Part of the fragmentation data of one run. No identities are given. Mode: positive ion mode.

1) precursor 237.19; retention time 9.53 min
'219.1779': 100
'213.8282': 73
'203.1343': 42
'193.0694': 41
'154.9125': 39
'179.0290': 28
'191.2231': 26
'149.1269': 19
'195.1582': 19
'162.9689': 15
'181.1997': 14
'213.2157': 13
'209.0202': 13
'201.1611': 13

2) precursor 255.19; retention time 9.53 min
'203.1264': 100
'205.2517': 51
'237.1258': 36
'149.1147': 19
'130.1031': 18
'209.0397': 11
'147.0042': 10
'161.0861': 9
'219.1479': 8
'226.8908': 6
'123.0929': 6
'95.0434': 6
'194.9929': 4
'199.1164': 4

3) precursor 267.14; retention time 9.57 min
'209.1268': 100
'249.0535': 73
'217.0741': 15
'193.2009': 10
'221.0833': 9
'211.1538': 8
'235.0143': 8
'189.2031': 8
'199.1179': 5
'231.1374': 5
'224.9844': 5
'243.9059': 4

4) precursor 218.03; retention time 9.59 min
'199.9781': 100
'190.0885': 67
'156.1135': 48
'113.9339': 34
'175.0268': 34
'200.9961': 26
'106.0711': 25
'195.0460': 24
'173.8272': 20
'188.9372': 19
'176.1782': 18
'186.0485': 17
'110.9980': 16
'203.0425': 16

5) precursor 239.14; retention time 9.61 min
'163.0935': 100
'221.1524': 94
'211.1615': 35
'193.1720': 27
'133.0034': 26
'203.1461': 25
'207.0660': 24
'179.1479': 21
'181.1983': 20
'230.0608': 16
'151.1945': 14
'195.0246': 13
'229.2225': 13
'109.1281': 12

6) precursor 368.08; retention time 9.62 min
'350.1119': 100
'349.0551': 71
'279.9222': 26
'308.2270': 25
'307.1311': 10
'269.9642': 9
'331.2877': 8
'279.0264': 7
'311.9316': 7
'262.0826': 7
'289.1504': 6
'309.2547': 6
'321.1890': 6
'203.1198': 5

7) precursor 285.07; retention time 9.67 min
'267.1627': 100
'217.2073': 53
'222.9919': 34
'266.2355': 31
'242.9368': 23
'239.2688': 23
'256.9995': 17
'228.9555': 17
'248.8892': 16
'261.9266': 16
'207.0108': 15
'261.2199': 14
'186.8144': 14
'277.9475': 13

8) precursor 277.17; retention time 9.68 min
'259.2336': 100
'235.1653': 91
'249.0388': 45
'248.1304': 31
'148.9700': 30
'217.0882': 28
'231.1333': 21
'221.1323': 18
'262.3170': 16
'196.2253': 15
'264.8536': 14
'245.1600': 13
'220.2460': 12
'233.1948': 12

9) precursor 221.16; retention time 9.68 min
'203.0844': 100
'90.9295': 34
'179.2163': 28
'161.0175': 25
'163.0823': 24
'193.2412': 24
'165.0840': 16
'185.0123': 16
'211.7742': 16
'122.9389': 15
'174.9975': 14
'135.0156': 11
'132.9957': 9
'189.0751': 9

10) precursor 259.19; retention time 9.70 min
'241.1939': 100
'175.0858': 88
'213.0874': 23
'244.7883': 18
'204.1931': 18
'190.9011': 17
'161.0930': 17
'158.9964': 16
'215.0393': 15
'222.8195': 14
'250.8477': 12
'112.0933': 12
'189.8703': 12
'154.1287': 12

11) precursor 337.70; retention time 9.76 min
'329.0192': 100
'315.2134': 39
'319.1646': 33
'277.2149': 9
'291.2875': 8
'320.3248': 8
'309.8964': 7
'266.7823': 7
'212.9762': 6
'316.0869': 6
'247.9914': 6
'284.8803': 6
'321.1620': 5
'260.9105': 5

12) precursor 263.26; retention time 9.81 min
'245.2413': 100
'218.8794': 24
'203.2551': 20
'204.8904': 19
'150.9680': 18
'149.1248': 16
'201.2114': 15
'227.2740': 15
'194.9256': 14
'132.8307': 13
'134.9802': 12
'207.2463': 11
'175.0811': 11
'185.1470': 10

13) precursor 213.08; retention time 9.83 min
'195.0776': 100
'177.0768': 57
'184.8907': 39
'171.0322': 20
'157.0843': 11
'95.0775': 11
'149.0838': 11
'169.1850': 11
'143.0254': 10
'207.2474': 9
'111.0716': 9
'121.1049': 9
'97.1303': 8
'144.1331': 8

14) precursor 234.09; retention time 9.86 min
'104.9555': 100
'216.0361': 94
'217.2393': 63
'141.9151': 61
'202.1331': 31
'206.0364': 21
'218.2160': 20
'219.9374': 19
'219.1590': 17
'160.9788': 13
'150.8173': 12
'221.9799': 12
'173.1861': 12
'113.0456': 11

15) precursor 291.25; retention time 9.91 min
'273.0533': 100
'273.9193': 35
'245.0364': 26
'262.9335': 23
'249.0601': 21
'228.1982': 14
'261.3054': 11
'230.9764': 7
'233.0544': 7
'214.8798': 7
'191.0484': 7
'216.9726': 7
'276.8777': 7
'161.1707': 6

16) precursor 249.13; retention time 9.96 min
'231.1367': 100
'189.0547': 63
'220.8999': 59
'191.0308': 56
'203.2198': 45
'161.0446': 31
'192.9819': 27
'206.9172': 22
'246.8211': 21
'109.0549': 18
'174.8577': 16
'205.2345': 14
'133.0274': 13
'158.9273': 13

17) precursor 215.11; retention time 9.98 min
'158.9300': 100
'186.8722': 56
'197.0303': 44
'173.0156': 34
'169.1056': 26
'94.9559': 18
'143.0748': 16
'205.9871': 15
'204.7694': 14
'147.0196': 13
'152.9396': 9
'200.2450': 9
'141.0473': 8
'133.9460': 7

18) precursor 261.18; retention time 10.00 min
'243.0501': 100
'225.1342': 44
'166.9972': 23
'191.0538': 20
'165.1227': 19
'186.9320': 17
'233.0733': 17
'241.0188': 16
'198.9030': 15
'243.9338': 13
'230.8001': 13
'155.0567': 12
'133.1217': 11
'107.1034': 10

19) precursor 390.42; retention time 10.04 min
'372.1108': 100
'362.3500': 42
'217.9926': 33
'328.9439': 30
'361.3881': 27
'217.0194': 24
'366.6960': 23
'267.8496': 17
'304.9164': 14
'363.3358': 14
'301.3009': 11
'322.1447': 11
'381.1114': 10
'331.4084': 10

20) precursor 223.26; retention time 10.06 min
'205.0479': 100
'176.9155': 86
'165.0635': 33
'195.1094': 32
'151.0326': 28
'149.0012': 27
'180.9931': 26
'163.2045': 20
'135.0376': 16
'153.0592': 14
'187.0441': 12
'139.1070': 11
'166.8213': 11
'136.9729': 10

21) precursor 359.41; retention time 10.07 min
'341.0341': 100
'350.3081': 63
'324.9162': 48
'290.7956': 35
'312.7729': 25
'314.7913': 24
'259.2225': 22
'323.2198': 21
'223.0556': 19
'321.2129': 18
'266.8810': 17
'330.2203': 17
'341.9557': 16
'176.0514': 15

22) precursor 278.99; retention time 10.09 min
'204.9346': 100
'148.8323': 44
'261.1098': 31
'217.8622': 26
'259.9717': 17
'219.0506': 13
'269.9523': 8
'249.9932': 7
'255.8030': 7
'233.0788': 7
'243.1839': 6
'201.1944': 6
'221.1022': 5
'235.8509': 5

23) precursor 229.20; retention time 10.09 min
'211.1220': 100
'151.0081': 98
'172.8400': 68
'108.0459': 57
'200.8314': 57
'161.0372': 43
'182.9821': 37
'193.0153': 31
'130.0999': 27
'109.1282': 27
'215.8099': 22
'212.1650': 22
'155.0285': 21
'159.1377': 21

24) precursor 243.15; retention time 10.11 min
'197.0654': 100
'225.0745': 97
'226.1794': 52
'227.8763': 31
'231.9607': 31
'173.0273': 29
'201.0567': 22
'125.0613': 17
'220.0246': 16
'199.0902': 16
'152.8767': 16
'108.8931': 13
'219.1105': 13
'214.8327': 13

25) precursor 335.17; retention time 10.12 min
'317.2070': 100
'303.1259': 55
'326.7119': 29
'260.8346': 15
'304.2295': 15
'217.2364': 14
'193.1813': 14
'302.0780': 14
'197.0824': 13
'215.1427': 12
'244.1937': 12
'249.2642': 11
'289.0550': 11
'182.1930': 10

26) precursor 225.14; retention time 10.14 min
'207.0791': 100
'197.1564': 46
'179.0598': 39
'165.0399': 17
'167.1397': 15
'183.1365': 11
'221.0392': 10
'150.9687': 10
'163.0788': 9
'104.9509': 8
'122.9176': 8
'136.9267': 8
'153.1400': 7
'189.2159': 6

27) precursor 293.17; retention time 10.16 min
'275.1787': 100
'215.2350': 17
'269.8042': 16
'149.0945': 15
'247.1363': 14
'193.1943': 12
'233.0229': 12
'257.0911': 11
'268.9276': 11
'261.2495': 10
'249.1390': 10
'159.0512': 10
'262.9994': 8
'242.8367': 7

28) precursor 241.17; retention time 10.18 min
'126.8831': 100
'223.0873': 43
'213.0325': 12
'204.9542': 10
'194.7895': 9
'180.0780': 9
'170.9566': 9
'224.0663': 7
'183.2289': 7
'181.1483': 7
'187.0472': 7
'197.1968': 6
'199.0964': 6
'226.2042': 6

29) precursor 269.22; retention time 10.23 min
'251.1144': 100
'201.0660': 20
'219.2346': 15
'233.1356': 15
'223.1360': 11
'245.8285': 7
'213.1095': 7
'132.9762': 7
'149.1089': 6
'205.2280': 6
'168.8170': 6
'120.9553': 5
'227.2113': 5
'217.1450': 5

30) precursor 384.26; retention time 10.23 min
'365.7839': 100
'221.0567': 38
'271.2412': 33
'177.1549': 32
'354.2742': 31
'155.1562': 27
'298.0496': 24
'304.2485': 23
'360.1312': 21
'366.9762': 20
'352.7528': 19
'363.7971': 19
'242.8811': 18
'131.0656': 18

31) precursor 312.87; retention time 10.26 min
'149.0359': 100
'267.1397': 71
'295.0790': 41
'238.2037': 33
'294.2697': 30
'199.1159': 28
'203.0271': 28
'90.9766': 27
'253.2552': 26
'277.1775': 23
'284.9482': 21
'237.1180': 21
'244.8989': 15
'183.1881': 14

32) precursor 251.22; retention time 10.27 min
'233.1136': 100
'201.1728': 96
'223.0358': 27
'204.8217': 23
'227.8240': 23
'176.9510': 20
'145.1837': 19
'215.0714': 16
'116.8905': 12
'174.9368': 12
'207.2173': 12
'153.1231': 9
'242.1978': 9
'189.1332': 8

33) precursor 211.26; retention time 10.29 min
'141.9594': 100
'193.0645': 99
'159.0969': 42
'149.0482': 40
'183.1447': 37
'177.1037': 30
'165.1734': 25
'95.0260': 16
'175.0943': 12
'109.1219': 11
'151.1013': 10
'152.9695': 9
'147.0455': 9
'169.0739': 9

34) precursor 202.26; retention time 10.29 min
'184.0924': 100
'158.8786': 56
'155.8972': 42
'178.9149': 27
'182.0392': 17
'175.8982': 17
'100.1356': 9
'143.0060': 8
'132.0333': 8
'109.0751': 7
'170.0265': 7
'127.9917': 5

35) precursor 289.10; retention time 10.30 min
'271.2213': 100
'220.8468': 36
'205.0382': 33
'229.1547': 29
'257.1784': 27
'243.0232': 25
'201.1605': 17
'217.1450': 16
'176.9695': 12
'207.1863': 10
'175.0296': 9
'233.0590': 8
'215.1746': 8
'123.0545': 7

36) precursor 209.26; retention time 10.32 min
'190.9502': 100
'166.9870': 24
'139.0508': 19
'163.1112': 17
'149.1167': 15
'153.1223': 13
'151.1375': 13
'181.0565': 11
'136.9668': 11
'135.1507': 10
'177.1523': 9
'173.2252': 8
'165.0655': 8
'191.9960': 7

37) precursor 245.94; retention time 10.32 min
'216.9372': 100
'187.0153': 77
'185.9283': 74
'218.1792': 72
'222.7567': 67
'228.0660': 64
'147.0420': 55
'149.0627': 52
'227.1244': 51
'230.8112': 50
'237.0451': 48
'171.0076': 46
'184.9564': 44
'161.1839': 44

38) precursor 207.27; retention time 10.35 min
'151.0028': 100
'189.0688': 92
'178.8952': 62
'133.0556': 54
'149.1289': 34
'137.0546': 29
'145.0520': 28
'161.0316': 27
'165.0875': 26
'123.1498': 20
'89.0124': 20
'147.0771': 18
'190.0152': 16
'99.0489': 14

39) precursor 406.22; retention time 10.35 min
'396.4826': 100
'386.9318': 62
'176.9397': 29
'387.9810': 28
'198.9792': 27
'399.9794': 25
'359.1541': 22
'360.1425': 22
'389.1689': 20
'331.9482': 14
'362.2821': 14
'338.0043': 14
'233.1158': 14
'397.4071': 14

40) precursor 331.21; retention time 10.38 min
'273.2272': 100
'217.1966': 70
'313.2458': 60
'252.8778': 52
'285.1201': 52
'295.1175': 44
'287.3130': 36
'303.1921': 29
'280.3517': 25
'249.1199': 19
'271.2865': 16
'219.1028': 15
'266.9091': 14
'299.7339': 13

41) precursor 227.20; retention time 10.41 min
'209.1635': 100
'158.9707': 91
'181.0061': 37
'190.9989': 23
'90.9190': 15
'175.0633': 13
'157.0865': 11
'149.0695': 9
'147.0594': 9
'163.1942': 9
'198.9659': 9
'203.7679': 8
'165.1249': 7
'166.9527': 6

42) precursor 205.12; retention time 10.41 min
'187.0921': 100
'176.9116': 43
'149.1034': 39
'189.1862': 33
'163.0351': 33
'135.1516': 31
'146.9564': 27
'95.1039': 24
'148.0384': 22
'121.0786': 17
'174.9564': 15
'200.0385': 15
'105.0783': 14
'200.9662': 11

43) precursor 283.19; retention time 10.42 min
'265.1082': 100
'207.0802': 34
'251.2503': 27
'247.0643': 19
'239.1563': 18
'259.2266': 17
'259.9067': 14
'237.1085': 14
'222.8020': 13
'214.9813': 10
'163.1963': 8
'191.2284': 8
'146.9312': 7
'233.0473': 6

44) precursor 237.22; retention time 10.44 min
'219.0697': 100
'155.0046': 41
'213.7772': 39
'193.0613': 22
'195.1511': 21
'177.1507': 20
'163.0233': 19
'148.9730': 17
'191.0400': 15
'179.0938': 15
'227.9533': 14
'175.0766': 14
'201.1175': 14
'207.0443': 11

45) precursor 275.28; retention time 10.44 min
'257.1508': 100
'229.1571': 21
'246.8753': 21
'217.9385': 17
'191.0594': 14
'216.9291': 14
'262.7333': 12
'215.1604': 11
'201.0583': 11
'210.9398': 9
'218.8923': 7
'89.0786': 6
'251.9301': 6
'197.1308': 6

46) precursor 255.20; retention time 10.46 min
'203.1863': 100
'205.1428': 55
'237.1157': 51
'130.1359': 20
'227.0499': 18
'95.0049': 11
'146.9763': 10
'108.9467': 10
'219.1931': 10
'135.1710': 9
'212.8564': 8
'184.9690': 7
'163.1204': 7
'170.8685': 7

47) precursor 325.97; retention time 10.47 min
'307.0974': 100
'293.0646': 33
'278.9920': 30
'298.0500': 28
'249.0973': 26
'281.3369': 24
'229.9654': 20
'308.1656': 16
'266.2484': 13
'207.0648': 13
'147.0434': 12
'302.0618': 12
'280.3442': 9
'302.6883': 9

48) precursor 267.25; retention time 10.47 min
'249.1673': 100
'209.1875': 36
'217.1631': 21
'193.0295': 19
'211.0329': 15
'221.0930': 15
'239.1853': 13
'207.0405': 13
'189.1980': 10
'243.3047': 9
'231.0530': 8
'198.9364': 8
'175.1439': 8
'197.0249': 8

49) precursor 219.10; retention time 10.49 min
'177.0959': 100
'203.1418': 39
'201.0778': 34
'163.0891': 14
'175.1663': 12
'120.9007': 11
'195.8494': 8
'159.1233': 7
'119.1431': 7
'107.1054': 6
'210.1319': 6
'135.0530': 6
'145.0936': 6
'105.0660': 5

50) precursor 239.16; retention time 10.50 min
'221.0565': 100
'163.0931': 55
'181.1776': 22
'167.1763': 21
'215.7850': 18
'133.1469': 13
'150.8140': 13
'203.1203': 12
'195.2011': 12
'177.1662': 11
'161.2112': 11
'178.9192': 10
'193.2021': 9
'109.0459': 8

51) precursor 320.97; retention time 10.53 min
'303.1250': 100
'304.1482': 78
'302.0173': 21
'262.1180': 16
'276.7607': 14
'275.1234': 11
'263.0766': 11
'274.2528': 10
'272.1235': 10
'291.9282': 8
'259.2797': 8
'241.1567': 6
'231.0958': 6
'260.9999': 6

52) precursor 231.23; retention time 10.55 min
'98.0455': 100
'213.2336': 98
'98.9399': 58
'189.0249': 57
'203.1827': 34
'140.9948': 34
'130.0228': 33
'175.1294': 27
'170.9781': 26
'172.0611': 25
'156.8635': 22
'222.0403': 18
'161.1332': 17
'201.9450': 16

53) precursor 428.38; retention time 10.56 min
'221.1289': 100
'177.1408': 91
'406.2143': 78
'300.8329': 76
'410.1083': 76
'198.9043': 74
'315.0074': 55
'243.0357': 38
'264.9471': 37
'419.9634': 34
'189.1365': 33
'392.2669': 30
'266.9326': 26
'371.2814': 25

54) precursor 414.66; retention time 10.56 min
'302.1320': 100
'405.9520': 83
'301.1221': 53
'397.0323': 17
'189.0454': 13
'303.3481': 11
'190.0185': 9
'344.1984': 9
'384.4395': 9
'273.1935': 8
'377.4134': 8
'170.9614': 8
'340.3508': 7
'265.0212': 7

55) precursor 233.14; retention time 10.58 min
'214.9681': 100
'173.0960': 57
'191.1180': 32
'205.1058': 29
'171.1591': 28
'209.8141': 26
'177.0134': 22
'187.1381': 16
'188.9827': 14
'189.9807': 11
'228.9516': 10
'145.1623': 9
'164.9685': 8
'143.0821': 8

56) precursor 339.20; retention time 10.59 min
'311.1393': 100
'209.1341': 64
'321.1402': 63
'216.9246': 60
'203.1239': 43
'303.1901': 29
'293.0009': 28
'330.3331': 27
'270.9328': 26
'134.9240': 23
'223.1354': 18
'320.1464': 18
'292.2014': 15
'301.7618': 14

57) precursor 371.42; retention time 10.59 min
'258.9238': 100
'129.0404': 40
'146.9391': 39
'353.3191': 18
'205.9758': 17
'327.2864': 13
'325.2637': 12
'355.1865': 8
'367.9857': 8
'302.8701': 7
'335.0170': 7
'110.9345': 7
'311.0644': 7
'341.7198': 6

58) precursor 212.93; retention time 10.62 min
'195.0694': 100
'184.9604': 97
'194.0868': 89
'156.9474': 88
'165.9024': 80
'171.0500': 73
'168.1514': 57
'143.0074': 57
'183.8795': 53
'168.8483': 50
'167.1402': 41
'170.0148': 37
'198.1720': 31
'139.1307': 30

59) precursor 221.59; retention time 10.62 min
'203.1070': 100
'161.0299': 25
'192.9611': 22
'175.0072': 17
'149.1282': 17
'204.0857': 14
'91.0361': 14
'179.1897': 13
'185.0132': 9
'165.0511': 8
'163.1884': 8
'162.1120': 8
'177.1172': 7
'150.9920': 6

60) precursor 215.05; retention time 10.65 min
'158.9476': 100
'197.1873': 70
'157.9439': 53
'187.1495': 26
'173.1574': 22
'145.0986': 13
'95.0909': 13
'209.0747': 12
'146.9620': 12
'179.0692': 11
'140.9619': 11
'123.1603': 11
'143.0261': 8
'184.2258': 8

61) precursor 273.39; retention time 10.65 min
'255.1422': 100
'244.8706': 15
'217.1969': 10
'205.0579': 8
'226.9226': 7
'214.9405': 7
'151.0578': 5
'201.0195': 5
'213.2649': 4

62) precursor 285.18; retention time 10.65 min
'267.0403': 100
'217.1634': 21
'261.8079': 19
'243.1055': 16
'204.8824': 16
'223.0746': 15
'257.1404': 14
'238.9336': 13
'149.0501': 12
'203.1978': 11
'240.2086': 10
'207.0468': 10
'249.0357': 9
'187.0088': 9

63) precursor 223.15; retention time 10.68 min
'205.0566': 100
'177.0383': 49
'165.0838': 27
'181.2102': 22
'162.9789': 20
'167.0906': 17
'195.1559': 16
'149.0106': 15
'151.0538': 14
'187.1319': 13
'153.0135': 13
'139.0471': 9
'161.0991': 8
'178.9399': 8

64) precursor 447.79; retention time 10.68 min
'439.0354': 100
'411.2151': 29
'400.8862': 25
'276.0791': 23
'298.0313': 19
'425.7076': 17
'320.1876': 11
'347.2665': 10
'403.2984': 10
'429.1245': 9
'379.0233': 8
'399.0588': 6
'420.3983': 6
'435.3163': 6

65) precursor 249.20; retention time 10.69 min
'231.0218': 100
'190.9461': 63
'175.0035': 55
'193.1980': 48
'189.2070': 44
'161.0809': 40
'221.0405': 40
'203.1849': 32
'207.1122': 30
'165.2025': 28
'133.0267': 23
'205.1695': 20
'175.9944': 16
'220.2094': 16

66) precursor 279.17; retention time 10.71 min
'148.8848': 100
'261.1435': 58
'219.1941': 27
'220.8837': 12
'251.2675': 9
'260.2371': 9
'218.0947': 9
'164.8504': 8
'235.0274': 8
'243.2608': 7
'270.0068': 6
'201.2070': 6
'255.3133': 5
'137.1431': 5

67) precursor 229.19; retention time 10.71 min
'210.9632': 100
'108.0428': 97
'172.9884': 96
'200.9030': 75
'151.0749': 70
'161.0973': 44
'183.0972': 39
'197.1132': 24
'130.1368': 24
'155.0524': 23
'211.9857': 22
'205.8988': 20
'157.1109': 19
'217.1280': 19

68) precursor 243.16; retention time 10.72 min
'196.8998': 100
'225.9883': 42
'225.1874': 40
'215.2198': 28
'237.1150': 28
'219.7919': 25
'187.1178': 22
'239.2343': 16
'173.1409': 16
'153.1238': 15
'171.1102': 14
'217.2439': 11
'218.9491': 11
'162.9289': 10

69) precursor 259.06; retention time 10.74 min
'174.9515': 100
'241.1939': 67
'231.1238': 51
'215.0880': 31
'222.1995': 30
'202.9595': 26
'230.1504': 25
'118.9314': 23
'182.9931': 21
'235.8833': 20
'242.1570': 19
'217.2155': 19
'248.9321': 18
'190.9840': 17

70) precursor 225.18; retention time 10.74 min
'207.1139': 100
'197.0838': 25
'189.1116': 20
'165.0416': 17
'179.2307': 15
'152.8808': 12
'151.0083': 12
'163.1156': 9
'147.0489': 9
'166.9853': 9
'212.0921': 8
'105.1236': 8
'181.0705': 7
'108.9819': 6

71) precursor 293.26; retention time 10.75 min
'275.1345': 100
'246.9288': 28
'235.1279': 24
'284.2262': 15
'219.2181': 14
'282.0501': 12
'261.0603': 12
'287.3473': 12
'100.9825': 11
'265.1561': 10
'174.8946': 10
'162.9650': 9
'232.9924': 9
'247.8454': 8

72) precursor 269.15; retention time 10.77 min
'251.0624': 100
'201.1804': 34
'219.1409': 24
'207.0576': 23
'223.0240': 22
'233.2930': 15
'207.9672': 14
'199.1525': 12
'179.1281': 10
'156.9782': 8
'226.9813': 8
'213.1682': 8
'159.0905': 7
'195.1551': 7

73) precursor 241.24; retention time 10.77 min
'222.9856': 100
'213.0489': 64
'225.1508': 27
'183.0821': 21
'226.1205': 20
'231.9740': 17
'230.7411': 16
'170.9932': 16
'184.9730': 12
'205.1598': 12
'211.0525': 10
'111.0229': 9
'229.8043': 9
'165.0667': 9

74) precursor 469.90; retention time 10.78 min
'461.1458': 100
'451.3734': 57
'275.8691': 31
'452.2783': 16
'254.0322': 13
'447.3920': 10
'417.2798': 10
'319.9797': 10
'307.0775': 8
'439.0357': 8
'433.3696': 7
'298.1206': 7
'187.9596': 7
'231.8275': 5

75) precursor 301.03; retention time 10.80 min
'272.9167': 100
'255.0212': 82
'283.1846': 58
'244.9944': 36
'282.3237': 21
'233.1069': 20
'291.8980': 15
'298.1744': 14
'277.8907': 14
'253.9288': 13
'198.9964': 11
'276.8750': 11
'215.9463': 11
'258.9410': 11

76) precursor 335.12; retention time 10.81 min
'317.2901': 100
'289.1659': 34
'303.2237': 31
'273.1402': 25
'275.1623': 24
'306.1042': 21
'291.0702': 21
'277.3234': 12
'247.1490': 11
'318.3595': 10
'260.9528': 10
'279.0945': 9
'249.1622': 9
'238.0899': 8

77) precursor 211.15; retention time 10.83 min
'192.9367': 100
'142.1483': 67
'183.0539': 31
'158.9800': 26
'164.9572': 24
'177.1222': 22
'149.0282': 18
'94.9921': 15
'113.0855': 12
'146.9664': 11
'109.0723': 11
'175.1207': 9
'141.1316': 9
'155.0869': 9

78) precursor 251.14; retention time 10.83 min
'201.1134': 100
'232.9983': 56
'242.0912': 30
'176.9114': 25
'191.2028': 24
'153.0166': 22
'222.9149': 21
'148.9220': 17
'192.9090': 15
'205.0297': 15
'245.7584': 13
'132.9305': 12
'144.9151': 10
'209.1839': 10

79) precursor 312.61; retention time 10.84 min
'294.1238': 100
'280.1743': 79
'267.1122': 77
'283.8931': 66
'266.2274': 60
'270.2579': 50
'253.2623': 42
'295.0917': 39
'252.2626': 34
'287.9092': 34
'177.1898': 33
'269.2463': 32
'233.0100': 28
'203.0432': 25

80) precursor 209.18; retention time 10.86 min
'190.9425': 100
'166.9476': 26
'139.0350': 21
'152.9335': 14
'136.8760': 9
'181.0755': 8
'176.8740': 8
'150.9468': 7
'165.1424': 6
'135.1158': 6
'179.0565': 6
'133.0695': 6
'127.0155': 6
'106.9100': 5

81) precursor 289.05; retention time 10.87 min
'271.2413': 100
'220.9313': 91
'257.0175': 56
'229.2125': 53
'207.1250': 44
'158.9472': 44
'243.1048': 36
'216.9846': 21
'205.0914': 19
'215.1291': 18
'260.2927': 18
'261.1734': 17
'177.0311': 17
'175.1012': 16

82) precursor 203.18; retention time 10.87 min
'147.0385': 100
'161.0762': 58
'133.1391': 42
'119.0668': 32
'175.2209': 29
'104.9526': 23
'95.0087': 21
'185.1548': 20
'109.1379': 19
'134.9208': 18
'121.0276': 16
'179.7860': 15
'157.1130': 13
'107.0951': 12

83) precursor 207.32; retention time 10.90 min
'189.1707': 100
'151.0233': 97
'161.0854': 50
'133.0021': 45
'178.9785': 44
'137.0619': 30
'165.1186': 28
'146.9844': 26
'145.1250': 25
'149.0395': 18
'88.8944': 18
'163.0028': 13
'119.0458': 9
'171.0847': 8

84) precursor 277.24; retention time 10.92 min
'259.0950': 100
'248.8681': 42
'203.0364': 30
'235.0545': 25
'233.0583': 19
'260.0031': 19
'253.8136': 16
'219.0515': 12
'149.1079': 10
'216.8558': 9
'221.1030': 9
'230.7952': 9
'268.7624': 8
'267.8433': 8

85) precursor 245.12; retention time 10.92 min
'199.0815': 100
'151.0361': 88
'227.2049': 40
'230.2209': 20
'217.1111': 18
'188.8650': 18
'169.1332': 16
'190.9771': 15
'231.9537': 14
'131.1059': 14
'234.2553': 14
'163.0495': 14
'236.2841': 13
'175.1810': 13

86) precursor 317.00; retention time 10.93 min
'299.0565': 100
'298.3162': 24
'271.1942': 20
'289.2413': 16
'166.1866': 12
'194.1759': 6
'272.2564': 5
'269.1837': 4

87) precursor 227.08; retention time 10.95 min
'158.8725': 100
'209.0748': 90
'181.0813': 38
'90.9467': 22
'165.0281': 18
'175.0458': 12
'199.1043': 10
'166.9862': 9
'193.1221': 8
'163.1086': 8
'149.0286': 8
'133.0655': 6
'177.1754': 5
'194.9929': 5

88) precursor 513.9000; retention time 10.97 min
'254.0265': 100
'275.8975': 54
'231.8812': 40
'505.2149': 34
'297.9354': 33
'482.9900': 19
'504.1794': 16
'495.4214': 15
'408.0779': 15
'439.1389': 14
'220.9819': 14
'461.1747': 13
'468.1329': 12
'496.2431': 11

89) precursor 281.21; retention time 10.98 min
'263.0104': 100
'220.8899': 31
'235.0537': 13
'223.0892': 8
'206.9503': 8
'220.1590': 7
'193.0847': 6
'237.0276': 5
'264.0628': 5
'160.9589': 5
'148.9887': 4
'257.9037': 4
'202.9479': 4
'281.2070': 4

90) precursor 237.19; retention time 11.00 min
'219.0218': 100
'191.1042': 18
'176.9779': 16
'155.1867': 15
'179.0009': 12
'193.0751': 12
'213.8432': 11
'203.0859': 11
'208.9820': 10
'162.9675': 9
'234.9823': 9
'181.0960': 9
'180.1610': 9
'195.0106': 9

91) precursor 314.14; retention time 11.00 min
'296.0054': 100
'205.7689': 92
'204.7937': 75
'148.9286': 47
'150.0071': 46
'267.9447': 39
'296.9586': 23
'244.1055': 15
'225.2596': 13
'283.8214': 12
'305.2622': 12
'298.3590': 10
'241.1015': 10
'272.1747': 9

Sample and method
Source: Okeania hirsuta
Dataset: Cyanobacteria, Okeania hirsuta
